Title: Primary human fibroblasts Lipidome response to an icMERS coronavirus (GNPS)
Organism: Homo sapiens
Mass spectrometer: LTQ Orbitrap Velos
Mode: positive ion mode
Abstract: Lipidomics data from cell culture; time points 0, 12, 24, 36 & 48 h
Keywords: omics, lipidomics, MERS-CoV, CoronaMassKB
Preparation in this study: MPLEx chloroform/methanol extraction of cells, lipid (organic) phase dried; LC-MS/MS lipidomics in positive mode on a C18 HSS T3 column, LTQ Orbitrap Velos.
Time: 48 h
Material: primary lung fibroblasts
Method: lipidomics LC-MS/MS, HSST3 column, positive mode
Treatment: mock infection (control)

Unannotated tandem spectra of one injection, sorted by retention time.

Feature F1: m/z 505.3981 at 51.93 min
<peaks>
    191.1818: 25
    235.2466: 28
    239.2304: 48
    281.1618: 69
    282.1066: 37
    283.1881: 53
    363.3569: 36
    391.4673: 26
    392.4719: 117
    405.4813: 25
    416.3107: 29
    417.2716: 54
    429.5170: 28
    431.3170: 42
    441.8305: 28
    445.4580: 67
    446.4178: 57
    447.5167: 122
    448.5489: 42
    449.4276: 347
    459.5458: 111
    470.5006: 30
    473.5716: 865
    476.6539: 33
    477.7295: 31
    486.5854: 43
    487.5487: 1000
    496.8434: 128
</peaks>

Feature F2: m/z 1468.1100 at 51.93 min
<peaks>
    124.9995: 44
    184.0728: 1000
    185.0765: 206
    186.0772: 113
</peaks>

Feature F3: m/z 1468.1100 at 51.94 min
<peaks>
    732.7693: 406
    733.7534: 967
    734.7069: 1000
    735.6741: 519
    736.6967: 83
    746.7166: 55
    747.7307: 129
    748.7307: 152
    749.7208: 73
    916.8118: 51
    917.7913: 59
    918.7689: 53
    1408.2786: 62
    1409.2827: 22
</peaks>

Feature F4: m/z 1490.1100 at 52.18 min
<peaks>
    732.6443: 1000
    733.6393: 128
    734.7029: 33
    746.6630: 165
    747.6542: 25
    756.6678: 105
    757.7151: 132
    758.6483: 999
    759.4667: 53
    771.7207: 25
    772.6771: 158
    783.6394: 22
    915.8118: 58
    941.7067: 57
    1430.5585: 20
    1431.3579: 63
</peaks>

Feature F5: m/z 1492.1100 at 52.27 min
<peaks>
    732.7083: 852
    733.6791: 886
    734.6741: 247
    746.7014: 120
    747.7251: 143
    748.7268: 28
    758.7151: 814
    759.6954: 1000
    760.6877: 317
    772.7505: 130
    773.7322: 142
    774.7172: 38
    915.7572: 41
    916.7693: 54
    941.7542: 47
    942.7645: 66
    943.8307: 24
    1432.2991: 88
    1433.2773: 53
</peaks>

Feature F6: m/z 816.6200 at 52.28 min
<peaks>
    184.0189: 64
    629.6411: 131
    630.7107: 196
    631.6560: 1000
    633.5807: 30
    675.6591: 26
    756.8982: 23
    757.5656: 142
    758.6989: 27
    799.7097: 27
</peaks>

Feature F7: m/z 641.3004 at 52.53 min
<peaks>
    249.2419: 38
    267.2684: 631
    339.9829: 232
    368.4005: 28
    622.6973: 48
    624.2347: 1000
</peaks>

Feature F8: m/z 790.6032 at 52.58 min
<peaks>
    184.0045: 125
    227.1755: 39
    309.2556: 49
    603.7315: 23
    604.7307: 46
    605.6282: 450
    610.7062: 58
    649.5923: 507
    650.2524: 23
    732.6609: 1000
</peaks>

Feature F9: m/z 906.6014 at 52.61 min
<peaks>
    308.1505: 100
    309.3381: 51
    341.1750: 59
    342.1968: 56
    355.1373: 103
    429.1608: 214
    430.1111: 53
    591.5728: 52
    605.5327: 68
    609.7155: 62
    639.8657: 65
    650.6161: 158
    651.6207: 1000
    652.3604: 56
    760.7157: 148
    761.6581: 299
    785.6337: 85
    789.7405: 51
    814.3583: 52
    846.7413: 111
    847.7229: 116
    848.7800: 57
    849.8153: 57
    870.6229: 91
    872.7816: 57
    874.7689: 153
    888.8947: 211
    889.8409: 135
</peaks>

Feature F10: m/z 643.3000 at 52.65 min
<peaks>
    249.3025: 27
    251.2448: 20
    267.2165: 423
    268.2644: 175
    269.2186: 135
    340.0570: 86
    340.9994: 73
    342.0006: 157
    624.6503: 84
    625.7229: 230
    626.3299: 1000
</peaks>

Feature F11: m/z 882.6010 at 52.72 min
<peaks>
    184.0502: 296
    246.1065: 31
    256.0807: 32
    276.0982: 27
    307.9716: 216
    311.3010: 155
    504.4804: 41
    575.7227: 36
    586.5258: 27
    625.6979: 120
    626.6750: 223
    627.5651: 1000
    628.1907: 107
    703.7417: 22
    743.2782: 23
    761.5012: 26
    765.7454: 61
    795.2780: 22
    822.6281: 180
    823.5277: 40
    824.9255: 44
    836.9357: 24
    840.0874: 52
    846.7997: 42
    848.7622: 81
    864.7960: 183
    865.7275: 24
    873.8540: 38
</peaks>

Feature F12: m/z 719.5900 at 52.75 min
<peaks>
    184.0604: 1000
    185.0454: 318
    186.0385: 110
    663.5736: 26
    700.7299: 31
    701.6979: 170
</peaks>

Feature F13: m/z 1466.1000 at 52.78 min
<peaks>
    706.6667: 58
    707.6555: 60
    732.6782: 814
    733.6664: 1000
    734.6575: 309
    746.6812: 119
    747.6803: 147
    748.7198: 37
    758.6609: 52
    759.6714: 68
    760.7491: 30
    915.7119: 40
    916.7180: 63
    917.7924: 21
    1406.1825: 42
    1407.2990: 30
</peaks>

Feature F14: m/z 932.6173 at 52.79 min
<peaks>
    281.2368: 59
    307.1988: 104
    308.2172: 124
    309.2466: 98
    311.3427: 115
    364.4014: 206
    383.3810: 102
    564.2104: 75
    605.6080: 166
    606.7775: 57
    607.8439: 64
    625.6722: 56
    626.8651: 66
    627.6663: 92
    628.5725: 56
    636.5916: 55
    746.6543: 1000
    747.6316: 190
    762.6808: 85
    777.7938: 63
    779.4712: 74
    834.7843: 70
    838.5393: 57
    872.6826: 126
    874.7922: 142
    900.7913: 318
    914.8497: 638
    915.9393: 69
</peaks>

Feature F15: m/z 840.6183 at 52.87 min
<peaks>
    653.6750: 39
    654.7589: 58
    655.6866: 1000
    656.6608: 23
    699.7223: 228
    782.7854: 183
    822.8423: 29
</peaks>

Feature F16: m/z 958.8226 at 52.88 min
<peaks>
    383.3783: 104
    390.3041: 327
    604.6051: 66
    605.9219: 54
    614.4479: 58
    631.6484: 58
    633.6744: 89
    652.6608: 81
    653.7798: 43
    679.6656: 47
    754.7854: 70
    757.6597: 50
    759.8772: 95
    771.9957: 114
    772.6400: 1000
    773.7776: 206
    774.7471: 43
    788.7253: 89
    827.7329: 111
    883.9507: 78
    898.8723: 65
    899.8569: 43
    900.6179: 42
    912.9550: 44
    914.6273: 43
    923.9120: 47
    928.0067: 43
    940.8474: 323
</peaks>

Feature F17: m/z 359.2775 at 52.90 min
<peaks>
    71.0417: 20
    89.1199: 153
    107.1077: 81
    115.1021: 33
    117.1332: 46
    125.1289: 64
    126.0141: 25
    129.1124: 27
    135.0139: 1000
    159.1963: 50
    177.1979: 38
    183.1020: 39
    201.1142: 98
    223.2243: 34
    225.7968: 30
    227.2884: 20
    237.2626: 59
    247.1268: 552
    247.9619: 92
    251.3028: 31
    261.2889: 26
    277.3231: 66
    281.2435: 61
    287.2236: 27
    315.3699: 112
    319.7342: 81
    324.3623: 51
    341.3647: 767
</peaks>

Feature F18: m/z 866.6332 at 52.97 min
<peaks>
    135.0914: 40
    184.0726: 307
    185.0771: 30
    233.0677: 1000
    235.0829: 60
    265.0937: 36
    483.3300: 22
    557.3694: 24
    599.3227: 51
    603.5319: 34
</peaks>

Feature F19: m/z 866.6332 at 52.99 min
<peaks>
    184.1037: 22
    233.0312: 236
    235.0746: 62
    307.3211: 20
    403.4635: 27
    483.5128: 74
    539.5132: 58
    557.4569: 98
    599.4172: 74
    603.7280: 25
    612.6956: 25
    635.7633: 98
    681.7423: 36
    682.7274: 286
    722.7389: 22
    726.6907: 38
    734.7549: 21
    735.5254: 27
    736.7347: 75
    737.5787: 21
    746.5669: 26
    782.7959: 70
    809.7185: 154
    811.7338: 24
    835.6956: 1000
    849.7128: 79
    850.7080: 20
</peaks>

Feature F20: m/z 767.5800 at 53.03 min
<peaks>
    184.0748: 1000
    185.0883: 123
    626.6479: 104
</peaks>

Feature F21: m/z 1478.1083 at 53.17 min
<peaks>
    718.7482: 23
    720.6531: 888
    732.7288: 76
    734.7656: 106
    746.6947: 89
    758.6575: 1000
    759.6300: 41
    760.6285: 28
    772.6823: 135
    903.8546: 49
    941.7917: 59
    1419.1653: 72
</peaks>

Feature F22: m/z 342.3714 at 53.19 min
<peaks>
    75.0723: 52
    76.1008: 104
    99.1309: 215
    122.0770: 69
    123.1661: 52
    124.1663: 61
    128.1691: 68
    137.0820: 127
    170.2083: 74
    183.2247: 155
    189.1873: 84
    226.2420: 58
    230.2625: 53
    240.1703: 53
    268.3092: 51
    269.2498: 48
    282.3170: 569
    284.2881: 94
    297.2859: 110
    310.2592: 68
    314.3481: 68
    325.3139: 1000
    326.0067: 447
    327.1593: 94
    333.8253: 183
</peaks>

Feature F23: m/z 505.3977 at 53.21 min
<peaks>
    123.1641: 62
    135.1255: 25
    165.1540: 46
    183.1854: 37
    209.1783: 27
    253.2611: 23
    281.1804: 54
    283.1553: 62
    293.3599: 39
    343.3000: 28
    361.4375: 23
    389.4435: 25
    392.6837: 76
    416.7691: 26
    417.4324: 44
    433.5195: 24
    445.5193: 42
    446.5203: 54
    447.4825: 48
    449.4904: 345
    459.5458: 81
    461.5313: 33
    470.5175: 30
    475.6742: 32
    476.7760: 29
    487.5227: 1000
    488.5590: 104
    497.1829: 37
</peaks>

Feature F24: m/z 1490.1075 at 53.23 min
<peaks>
    732.6210: 967
    733.5609: 34
    746.6467: 125
    758.6510: 1000
    759.6049: 26
    772.6942: 165
    915.7646: 45
    941.7317: 66
    1431.2153: 74
</peaks>

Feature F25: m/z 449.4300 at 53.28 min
<peaks>
    123.0871: 75
    137.0969: 74
    151.0999: 74
    165.1282: 75
    169.1350: 75
    179.1367: 86
    183.1317: 90
    193.2282: 77
    197.1587: 107
    207.1896: 72
    211.1491: 113
    225.1554: 184
    239.1765: 181
    253.2229: 171
    267.2156: 221
    281.2392: 256
    291.2203: 94
    295.2660: 195
    309.2860: 276
    323.2722: 286
    337.3109: 174
    351.3478: 194
    365.3523: 267
    375.3941: 78
    379.3606: 153
    393.3614: 166
    403.4727: 173
    431.4608: 1000
</peaks>

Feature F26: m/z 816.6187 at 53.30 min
<peaks>
    184.1465: 54
    629.8374: 64
    630.6965: 159
    631.6908: 1000
    632.6176: 23
    633.7137: 37
    636.8577: 22
    675.7657: 231
    756.7850: 22
    757.7949: 45
    758.7759: 262
    798.8918: 31
</peaks>

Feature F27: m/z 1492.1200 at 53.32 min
<peaks>
    732.6915: 766
    733.7018: 850
    734.6686: 220
    746.7050: 115
    747.7188: 129
    748.7102: 25
    758.7026: 836
    759.7071: 1000
    760.7098: 278
    772.6955: 113
    773.7066: 140
    774.7250: 41
    915.7764: 37
    916.7623: 50
    941.7461: 47
    942.7845: 59
    943.8662: 23
    1432.2228: 77
    1433.2799: 49
</peaks>

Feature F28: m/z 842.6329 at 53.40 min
<peaks>
    184.0608: 50
    655.6628: 117
    656.7090: 174
    657.6824: 1000
    658.5655: 30
    782.7040: 21
    783.6339: 91
    784.8428: 23
    824.7710: 27
</peaks>

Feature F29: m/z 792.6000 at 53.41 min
<peaks>
    184.0638: 457
    605.6869: 78
    606.7151: 90
    607.6578: 526
    608.3900: 23
    649.6324: 70
    650.7057: 116
    651.6379: 1000
    652.5936: 24
</peaks>

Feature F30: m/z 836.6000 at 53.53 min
<peaks>
    184.0445: 1000
    185.0216: 237
    186.0352: 86
    262.0399: 30
    625.6045: 41
    651.6429: 102
    678.6715: 36
    738.7267: 21
</peaks>

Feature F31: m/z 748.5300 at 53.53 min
<peaks>
    184.0350: 500
    185.0153: 123
    186.0287: 41
    359.2595: 266
    361.2861: 27
    362.3026: 37
    388.3061: 153
    390.3038: 1000
    391.1525: 26
    607.6988: 20
    624.6538: 30
    730.5874: 202
</peaks>

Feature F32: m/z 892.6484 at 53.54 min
<peaks>
    91.0534: 40
    95.0854: 44
    106.9396: 38
    146.9813: 55
    148.1112: 71
    184.0727: 1000
    185.0765: 175
    186.0768: 97
    202.1729: 34
    233.0678: 462
    234.0714: 65
    265.0949: 63
    290.0627: 39
    309.7962: 31
    332.7014: 31
    343.9087: 35
    444.6653: 32
    637.5154: 56
    719.0975: 42
</peaks>

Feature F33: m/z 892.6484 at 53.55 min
<peaks>
    265.1024: 21
    603.5917: 51
    626.5216: 77
    632.7155: 29
    637.6262: 332
    647.7062: 72
    707.0399: 21
    707.8047: 149
    747.7975: 75
    756.7394: 40
    759.7826: 64
    760.7135: 376
    761.7272: 1000
    762.6997: 47
    771.7836: 99
    775.7823: 31
    832.9236: 25
    834.2887: 51
    834.9491: 157
    835.8567: 39
    857.7925: 33
    860.7141: 689
    874.6482: 142
    875.7374: 68
</peaks>

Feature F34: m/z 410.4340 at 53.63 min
<peaks>
    88.0690: 66
    102.1251: 62
    123.1253: 96
    125.1536: 36
    137.1736: 76
    138.0067: 41
    151.1542: 43
    158.2057: 58
    165.2001: 43
    181.1621: 54
    253.1816: 33
    270.3025: 77
    284.3542: 376
    308.0588: 37
    309.2280: 45
    324.2780: 32
    334.4154: 42
    341.3929: 80
    369.3516: 41
    375.4391: 48
    382.4500: 443
    392.4656: 1000
    393.4186: 279
    394.1873: 39
</peaks>

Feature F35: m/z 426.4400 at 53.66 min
<peaks>
    97.9343: 308
    106.9027: 519
    109.1000: 338
    207.9810: 373
    236.9167: 348
    299.8283: 343
    300.3234: 662
    352.3950: 286
    354.2025: 330
    396.4162: 1000
    408.4271: 358
</peaks>

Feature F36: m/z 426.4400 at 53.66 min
<peaks>
    102.1413: 64
    123.1609: 36
    128.0978: 49
    156.0328: 60
    195.1758: 49
    207.2561: 48
    259.2326: 580
    259.9660: 42
    284.3263: 78
    296.3539: 56
    309.3446: 47
    315.9628: 39
    339.2052: 53
    365.6922: 74
    369.4194: 39
    383.1938: 68
    384.4547: 97
    391.4142: 62
    397.4476: 42
    408.4233: 978
    409.4784: 1000
    418.5059: 58
</peaks>

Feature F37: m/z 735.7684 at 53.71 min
<peaks>
    101.1185: 20
    184.0729: 1000
    185.0764: 202
    186.0774: 172
    187.0814: 41
    368.3878: 828
    369.3912: 781
    387.2874: 37
    605.5258: 28
</peaks>

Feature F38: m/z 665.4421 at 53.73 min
<peaks>
    93.8736: 55
    109.0818: 61
    134.1533: 75
    184.0728: 1000
    185.0770: 94
    216.7803: 55
    243.2805: 70
    277.9351: 63
    309.2775: 663
    310.2814: 82
    371.0452: 193
    375.2579: 69
    518.8370: 63
    553.2935: 176
    615.1279: 70
</peaks>

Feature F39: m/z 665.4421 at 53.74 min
<peaks>
    184.0682: 325
    309.3474: 346
    310.2779: 69
    342.2263: 78
    371.0875: 153
    403.3761: 101
    459.4526: 120
    524.5505: 107
    552.4459: 67
    553.4647: 129
    581.5899: 65
    591.7192: 114
    604.8423: 94
    605.8793: 147
    606.7168: 94
    607.8004: 492
    608.5242: 570
    609.4880: 1000
    610.4187: 60
    612.8185: 58
    621.8187: 59
    629.7159: 96
    630.7537: 341
    632.9813: 70
    633.6555: 82
    646.8568: 377
    647.6885: 673
    648.6328: 381
</peaks>

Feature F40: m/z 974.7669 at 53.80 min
<peaks>
    368.3878: 92
    383.1370: 41
    439.2019: 349
    495.2638: 1000
    551.3267: 514
    607.3873: 91
</peaks>

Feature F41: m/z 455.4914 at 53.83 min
<peaks>
    187.0917: 92
    203.1833: 40
    218.1568: 39
    287.2694: 20
    385.4146: 31
    394.4795: 86
    395.4664: 1000
    396.4233: 30
    397.4625: 64
    399.2896: 79
    420.5018: 256
    425.4989: 100
    437.4453: 245
</peaks>

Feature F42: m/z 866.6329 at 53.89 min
<peaks>
    184.0358: 55
    307.3550: 22
    610.7010: 33
    611.6204: 156
    681.7024: 1000
    682.5405: 24
    725.5957: 89
    735.7615: 41
    747.9585: 21
    748.8484: 27
    749.8195: 43
    806.8893: 38
    808.7561: 36
    834.9015: 27
    848.6876: 110
    849.6790: 25
</peaks>

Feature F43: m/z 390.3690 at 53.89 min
<peaks>
    95.0864: 8
    123.1161: 9
    164.0807: 6
    269.9703: 8
    292.2991: 282
    352.1820: 7
    390.3695: 1000
</peaks>

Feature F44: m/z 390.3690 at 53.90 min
<peaks>
    99.0995: 33
    109.1133: 25
    122.1543: 23
    135.1717: 22
    151.1490: 27
    183.1779: 20
    241.1580: 24
    264.2115: 39
    270.3016: 21
    276.1608: 31
    292.3457: 1000
    293.3531: 37
    295.2733: 32
    306.1558: 248
    307.1998: 29
    310.3158: 20
    320.3532: 29
    331.2800: 51
    337.3748: 59
    347.3499: 20
    348.2707: 48
    355.1816: 157
    362.3279: 22
    372.4236: 247
    373.2776: 467
</peaks>

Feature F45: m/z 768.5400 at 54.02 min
<peaks>
    95.0854: 39
    146.9814: 1000
    184.0728: 572
    185.0764: 45
    339.2884: 49
    340.2919: 68
    341.2955: 26
    441.2330: 23
    453.2379: 26
    563.5019: 414
    585.4843: 683
    627.5233: 194
    709.4752: 227
    768.5502: 102
</peaks>

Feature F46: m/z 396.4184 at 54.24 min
<peaks>
    95.0825: 123
    97.1093: 262
    123.0852: 183
    127.0869: 55
    137.1600: 140
    138.1676: 55
    140.1828: 58
    151.1397: 169
    165.1915: 75
    178.9387: 89
    208.1541: 41
    223.2478: 67
    303.2000: 41
    306.3524: 294
    323.3889: 1000
    324.3676: 957
    338.3327: 369
    351.4363: 43
    377.4205: 248
    378.4489: 772
    379.4500: 190
</peaks>

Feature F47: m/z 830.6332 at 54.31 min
<peaks>
    146.9814: 510
    184.0728: 241
    246.0882: 95
    247.0919: 43
    341.3040: 42
    487.2230: 21
    625.5174: 165
    647.4993: 1000
    771.4903: 158
</peaks>

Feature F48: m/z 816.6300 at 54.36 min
<peaks>
    184.0529: 846
    184.7936: 37
    506.5513: 30
    550.3921: 153
    629.7481: 47
    630.8357: 84
    631.7112: 1000
    632.7108: 29
    675.6403: 743
    757.7659: 68
    758.6726: 21
    773.7416: 24
    798.8114: 21
</peaks>

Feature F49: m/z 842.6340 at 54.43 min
<peaks>
    105.0689: 63
    132.1570: 60
    144.8353: 59
    184.0724: 1000
    207.0520: 790
    208.0562: 126
    223.9300: 55
    227.1978: 96
    255.2291: 67
    268.2530: 60
    281.2478: 78
    307.2625: 75
    311.2957: 107
    372.6785: 55
    402.9552: 67
    460.3737: 60
    489.5596: 57
    636.4778: 54
    637.8782: 51
    648.1741: 56
    657.5742: 137
    659.5082: 101
    699.6920: 68
    701.5525: 94
    702.7885: 70
    782.3837: 57
    788.2704: 57
    790.9305: 54
</peaks>

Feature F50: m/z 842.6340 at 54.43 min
<peaks>
    184.2350: 25
    207.1033: 37
    246.2162: 21
    576.7930: 23
    636.0327: 29
    636.6445: 60
    655.8065: 61
    656.7317: 112
    657.7377: 1000
    658.5646: 24
    659.7101: 29
    701.6725: 652
    783.7111: 170
    784.7347: 224
    810.9137: 35
    824.8444: 98
</peaks>

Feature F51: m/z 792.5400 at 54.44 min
<peaks>
    184.0606: 207
    606.7495: 20
    607.7072: 111
    651.6655: 1000
    652.4746: 21
</peaks>
